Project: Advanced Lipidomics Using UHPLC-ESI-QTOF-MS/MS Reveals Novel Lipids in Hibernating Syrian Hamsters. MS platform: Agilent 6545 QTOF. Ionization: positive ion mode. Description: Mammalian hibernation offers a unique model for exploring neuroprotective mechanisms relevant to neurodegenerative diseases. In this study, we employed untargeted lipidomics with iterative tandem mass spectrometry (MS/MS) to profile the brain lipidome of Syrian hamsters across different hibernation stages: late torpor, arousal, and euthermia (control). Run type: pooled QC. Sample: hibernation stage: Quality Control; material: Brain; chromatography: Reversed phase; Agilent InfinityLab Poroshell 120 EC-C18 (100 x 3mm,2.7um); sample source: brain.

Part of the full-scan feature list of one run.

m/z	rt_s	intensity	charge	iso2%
680.480	724	2.5e3	-	-
585.446	724	2.2e3	-	-
682.630	724	1.4e3	-	-
890.662	724	1.2e3	-	-
798.676	725	8.9e3	-	-
667.646	725	8.6e3	-	-
846.621	725	8.3e3	1	-
634.612	725	7.0e3	1	-
656.593	725	4.9e3	-	-
919.684	725	4.6e3	-	-
655.565	725	4.5e3	-	-
868.603	725	4.0e3	1	-
616.601	725	3.2e3	-	-
627.567	725	3.0e3	-	-
623.573	725	2.6e3	-	-
608.603	725	2.5e3	-	-
853.664	725	2.5e3	-	-
591.495	725	2.5e3	-	-
104.107	725	2.5e3	-	-
737.539	725	2.4e3	1	-
537.532	725	2.4e3	-	-
586.542	725	2.3e3	-	-
890.585	725	1.6e3	-	-
897.719	725	1.6e3	-	-
607.572	725	1.5e3	-	-
865.720	725	1.4e3	-	-
916.600	725	1.3e3	-	-
799.248	725	1.2e3	-	-
711.591	725	1.1e3	-	-
677.548	726	8.5e3	1	-
693.522	726	6.5e3	-	-
872.638	726	6.3e3	1	-
593.597	726	4.5e3	1	-
833.704	726	4.3e3	-	-
613.476	726	3.7e3	-	-
752.659	726	1.2e3	-	-
727.619	726	1.1e3	-	-
695.557	727	8.2e3	1	-
854.707	727	8.1e3	-	-
718.681	727	8.0e3	-	-
1046.824	727	7.0e3	-	-
814.634	727	5.3e3	-	-
711.533	727	3.4e3	-	-
599.461	727	3.1e3	-	-
926.735	727	2.7e3	1	-
771.644	727	1.7e3	-	-
685.518	727	1.7e3	-	-
444.309	727	1.4e3	-	-
566.566	727	1.3e3	-	-
539.515	727	1.3e3	-	-
884.572	728	5.4e3	1	-
869.681	728	4.8e3	1	-
864.689	728	4.4e3	1	-
1088.834	728	4.3e3	1	-
783.646	728	3.7e3	-	-
925.740	728	2.6e3	-	-
756.620	728	2.2e3	-	-
713.617	728	2.0e3	-	-
900.567	728	2.0e3	-	-
667.509	728	1.7e3	-	-
982.570	728	1.7e3	-	-
867.737	728	1.7e3	-	-
888.717	729	7.8e3	1	-
648.593	729	7.7e3	1	-
858.703	729	6.2e3	1	-
679.563	729	4.8e3	-	-
914.732	729	4.7e3	-	-
653.549	729	3.9e3	1	-
575.469	729	3.4e3	-	-
651.533	729	2.9e3	-	-
910.589	729	2.8e3	1	-
884.724	729	2.4e3	1	-
169.170	729	1.5e3	-	-
826.672	730	7.1e3	-	-
832.615	730	5.8e3	1	24
537.395	730	4.5e3	1	-
627.532	730	4.5e3	1	-
579.536	730	4.3e3	-	-
822.679	730	3.7e3	-	-
553.530	730	2.8e3	-	-
822.636	730	2.5e3	-	-
622.578	730	2.4e3	-	-
878.663	730	2.1e3	-	-
313.274	730	1.3e3	-	-
763.556	730	1.1e3	-	-
860.697	731	8.3e3	-	-
614.483	731	3.8e3	-	-
339.290	731	2.0e3	-	-
682.618	731	1.5e3	-	-
980.847	731	1.4e3	-	-
497.425	731	1.3e3	-	-
172.115	731	1.2e3	-	-
538.534	731	9.4e2	-	-
403.234	731	8.2e2	-	-
982.276	732	6.0e3	1	-
671.559	732	5.8e3	-	-
666.604	732	5.7e3	1	-
794.687	732	5.7e3	-	-
795.686	732	4.8e3	-	-
631.565	732	3.3e3	1	-
577.519	732	1.6e3	-	-
128.125	732	1.2e3	-	-
598.577	733	8.2e3	1	-
981.277	733	5.6e3	-	-
980.277	733	5.4e3	-	-
622.613	733	4.8e3	-	-
644.596	733	3.3e3	-	-
563.540	733	2.6e3	-	-
616.586	733	1.2e3	-	-
669.522	733	9.5e2	-	-
629.548	734	5.7e3	1	-
776.652	734	4.7e3	1	-
625.600	734	3.2e3	-	-
863.691	734	2.5e3	-	-
551.542	734	2.4e3	-	-
429.377	734	1.3e3	-	-
665.619	734	1.3e3	-	-
790.676	735	5.5e3	1	-
860.718	735	4.5e3	1	55
824.650	735	3.7e3	-	-
732.696	735	3.5e3	-	-
163.968	735	2.1e3	-	-
597.488	735	1.4e3	-	-
445.380	735	1.3e3	-	-
878.817	736	8.1e3	1	24
1088.835	736	5.1e3	-	-
1072.840	736	4.9e3	1	-
864.690	736	4.2e3	-	-
878.705	736	4.0e3	1	-
820.619	736	4.0e3	-	-
794.603	736	3.7e3	-	-
842.713	736	3.5e3	-	-
1048.840	736	3.4e3	-	-
841.716	736	3.1e3	-	-
697.610	736	3.1e3	1	-
656.582	736	2.2e3	-	-
1030.783	736	2.2e3	-	-
824.719	736	2.0e3	-	-
848.661	736	1.9e3	-	-
833.706	736	1.7e3	-	-
769.664	736	1.5e3	-	-
783.678	736	1.0e3	-	-
1074.854	737	3.6e3	1	-
1014.788	737	1.8e3	-	-
739.629	737	1.6e3	-	-
1054.803	737	1.2e3	-	-
814.711	738	8.5e3	-	-
1024.841	738	8.1e3	1	-
872.765	738	6.3e3	1	-
818.662	738	4.6e3	1	-
892.676	738	3.8e3	1	-
876.716	738	1.8e3	-	-
607.612	738	1.3e3	-	-
840.572	738	9.2e2	-	-
866.661	739	6.1e3	1	-
672.627	739	5.0e3	-	-
1050.855	739	3.7e3	1	-
839.708	739	3.3e3	-	-
863.658	739	2.2e3	-	-
729.617	739	1.1e3	-	-
1519.957	739	1.0e3	1	-
1498.980	739	1.0e3	-	-
641.508	739	9.7e2	-	-
1087.797	739	8.5e2	-	-
674.609	740	7.6e3	1	-
1054.295	740	4.9e3	1	93
679.563	740	4.0e3	1	-
1064.836	740	3.5e3	1	-
695.537	740	3.4e3	1	-
935.723	740	2.9e3	1	-
652.648	740	2.6e3	-	-
682.680	740	2.6e3	-	-
568.562	740	2.2e3	-	-
1545.972	740	1.3e3	-	-
761.588	740	9.5e2	-	-
1090.850	741	5.2e3	1	45
589.531	741	2.6e3	1	-
684.627	741	2.6e3	-	-
752.719	741	1.6e3	-	-
312.362	741	8.4e2	-	-
726.708	742	3.1e3	-	-
1495.957	742	2.1e3	-	-
1474.979	742	2.0e3	-	-
636.632	742	1.9e3	-	-
809.697	742	1.8e3	-	-
991.937	742	1.4e3	1	-
827.708	742	1.1e3	-	-
613.586	742	9.9e2	-	-
599.502	742	8.8e2	-	-
594.597	742	7.7e2	-	-
1066.850	743	4.1e3	1	-
842.697	743	1.8e3	-	-
896.711	743	1.8e3	1	-
458.325	743	1.3e3	-	-
724.688	743	1.2e3	-	-
671.625	743	1.1e3	-	-
892.831	743	1.1e3	-	-
843.711	743	1.1e3	-	-
628.548	743	8.2e2	-	-
808.618	744	6.9e3	1	19
409.321	744	6.5e3	-	-
614.572	744	5.8e3	1	-
425.399	744	5.6e3	1	-
619.527	744	5.6e3	1	-
429.289	744	5.0e3	-	-
834.634	744	4.5e3	1	-
830.601	744	4.0e3	1	-
1100.869	744	3.4e3	1	-
817.712	744	3.0e3	1	-
1076.870	744	2.6e3	1	-
856.615	744	2.4e3	1	-
1099.860	744	2.1e3	-	-
853.753	744	2.0e3	1	-
1521.971	744	2.0e3	1	65
597.487	744	1.8e3	-	-
1500.997	744	1.8e3	-	-
415.274	744	1.7e3	-	-
635.500	744	1.5e3	-	-
795.717	744	8.7e2	-	-
465.388	744	7.9e2	-	-
395.305	745	6.6e3	1	-
443.305	745	5.6e3	-	-
437.352	745	2.7e3	-	-
676.623	745	2.4e3	1	-
1471.960	745	2.3e3	-	-
1449.976	745	2.3e3	1	-
623.503	745	1.7e3	-	-
681.579	745	1.7e3	-	-
971.752	745	1.4e3	-	-
367.321	745	1.4e3	-	-
895.772	745	1.0e3	-	-
655.564	746	5.0e3	-	-
883.693	746	4.0e3	1	-
671.537	746	2.9e3	-	-
650.609	746	2.8e3	1	-
823.713	746	2.5e3	-	-
957.735	746	1.6e3	-	-
825.725	746	1.5e3	-	-
672.529	746	1.4e3	-	-
621.628	746	1.1e3	-	-
602.521	746	7.5e2	-	-
851.745	747	4.2e3	-	-
853.724	747	2.3e3	-	-
1048.841	747	1.8e3	-	-
607.568	747	1.2e3	-	-
860.638	747	9.1e2	-	-
732.546	747	9.0e2	-	-
642.593	747	8.1e2	-	-
689.547	748	4.7e3	1	-
1129.316	748	4.7e3	1	62
1128.314	748	3.7e3	-	-
699.591	748	3.0e3	-	-
1116.867	748	3.0e3	-	-
633.581	748	2.9e3	1	-
715.566	748	1.8e3	-	-
709.645	748	1.7e3	1	-
839.728	748	1.6e3	1	-
663.533	748	1.5e3	-	-
695.637	748	1.5e3	-	-
1075.859	748	1.5e3	-	-
711.626	748	1.1e3	-	-
325.228	748	9.5e2	-	-
880.680	748	8.6e2	-	-
148.097	748	8.2e2	-	-
858.695	749	5.0e3	1	-
692.702	749	2.4e3	-	-
916.747	749	2.2e3	1	-
696.695	749	1.7e3	-	-
1497.973	749	1.6e3	1	-
1016.802	749	1.5e3	1	-
746.565	749	1.5e3	-	-
1118.878	749	1.2e3	-	-
958.739	749	9.8e2	-	-
967.791	749	7.6e2	-	-
782.694	749	7.5e2	-	-
1052.871	750	8.6e3	1	20
637.624	750	7.7e3	1	16
1050.856	750	7.0e3	1	-
1026.855	750	4.5e3	1	-
734.713	750	3.5e3	-	-
666.686	750	2.9e3	-	-
1024.842	750	2.8e3	1	-
853.741	750	2.3e3	-	-
1475.988	750	2.0e3	-	-
1078.888	750	2.0e3	1	-
579.573	750	1.6e3	-	-
763.639	750	1.5e3	-	-
659.595	750	1.5e3	1	-
811.711	750	1.2e3	-	-
923.800	750	8.6e2	-	-
635.644	750	8.3e2	-	-
657.579	751	4.1e3	1	-
771.641	751	3.4e3	1	-
631.564	751	3.2e3	-	-
849.677	751	2.3e3	-	-
626.608	751	2.2e3	-	-
1502.005	751	2.1e3	1	-
672.626	751	1.8e3	-	-
653.630	751	1.7e3	-	-
740.723	751	1.6e3	-	-
649.518	751	1.4e3	1	-
712.684	751	1.3e3	-	-
693.651	751	1.3e3	-	-
1545.970	751	1.3e3	-	-
285.030	751	8.2e2	-	-
194.118	751	7.7e2	-	-
190.126	751	7.5e2	-	-
669.618	752	4.5e3	1	20
725.641	752	4.0e3	1	-
1109.374	752	2.0e3	1	105
684.614	752	1.9e3	1	-
1523.989	752	1.8e3	1	70
627.606	752	1.6e3	-	-
800.655	752	1.5e3	-	-
1068.349	752	1.2e3	1	84
809.731	752	9.3e2	-	-
869.751	752	9.2e2	-	-
1092.867	753	4.5e3	1	37
856.712	753	3.9e3	1	-
838.736	753	2.1e3	-	-
753.546	753	1.9e3	-	-
628.590	753	1.8e3	1	-
861.676	753	1.7e3	-	-
633.543	753	1.5e3	-	-
439.415	753	1.3e3	-	-
165.965	753	1.2e3	-	-
683.594	753	1.1e3	-	-
888.750	753	9.4e2	1	-
369.351	753	9.1e2	-	-
827.675	753	8.0e2	-	-
830.698	754	4.9e3	1	-
732.617	754	4.5e3	1	-
457.321	754	4.1e3	-	-
1473.974	754	2.9e3	1	-
625.519	754	2.5e3	1	-
852.749	754	2.5e3	1	-
1451.990	754	2.4e3	1	-
1495.956	754	1.8e3	1	-
444.308	754	1.6e3	-	-
410.324	754	1.5e3	-	-
881.755	754	1.4e3	-	-
739.637	754	1.3e3	-	-
702.653	754	9.5e2	-	-
423.336	755	4.9e3	-	-
1068.867	755	2.6e3	-	-
1499.991	755	2.5e3	1	-
1042.850	755	2.1e3	-	-
868.750	755	1.4e3	-	-
1521.969	755	1.3e3	-	-
430.292	755	1.2e3	-	-
169.967	755	1.1e3	-	-
804.685	755	8.8e2	-	-
680.665	755	8.5e2	-	-
1203.334	756	4.4e3	1	62
1202.334	756	3.5e3	-	-
747.639	756	3.2e3	1	-
1478.007	756	2.5e3	1	-
575.502	756	2.3e3	1	-
956.779	756	1.5e3	1	-
751.656	756	9.2e2	-	-
992.940	756	9.0e2	-	-
580.576	756	8.2e2	-	-
920.863	756	8.1e2	-	-
865.761	757	3.4e3	1	56
898.726	757	3.1e3	1	-
737.559	757	2.9e3	-	-
855.705	757	2.9e3	-	-
1427.993	757	2.5e3	1	-
1449.974	757	2.1e3	1	-
800.715	757	1.7e3	-	-
1102.885	757	1.6e3	1	-
777.669	757	1.2e3	-	-
930.763	758	5.0e3	1	22
652.644	758	2.6e3	1	-
601.519	758	2.6e3	1	-
881.779	758	1.7e3	1	-
894.692	758	1.6e3	-	-
846.690	758	1.5e3	1	-
780.750	758	1.4e3	-	-
364.342	758	9.1e2	-	-
710.712	759	2.6e3	1	-
985.766	759	1.7e3	1	-
1454.006	759	1.5e3	-	-
724.649	759	1.4e3	-	-
172.115	759	1.1e3	-	-
803.684	759	8.5e2	-	-
754.739	760	3.2e3	1	-
817.702	760	1.9e3	-	-
1183.393	760	1.7e3	1	-
722.711	760	1.4e3	-	-
128.126	760	1.2e3	-	-
1504.018	760	1.1e3	1	-
1143.367	760	1.1e3	-	-
752.720	760	8.6e2	-	-
683.630	761	8.8e3	1	20
647.559	761	4.1e3	1	-
453.430	761	3.2e3	1	-
157.170	761	2.4e3	-	-
663.532	761	1.9e3	-	-
625.588	761	1.0e3	-	-
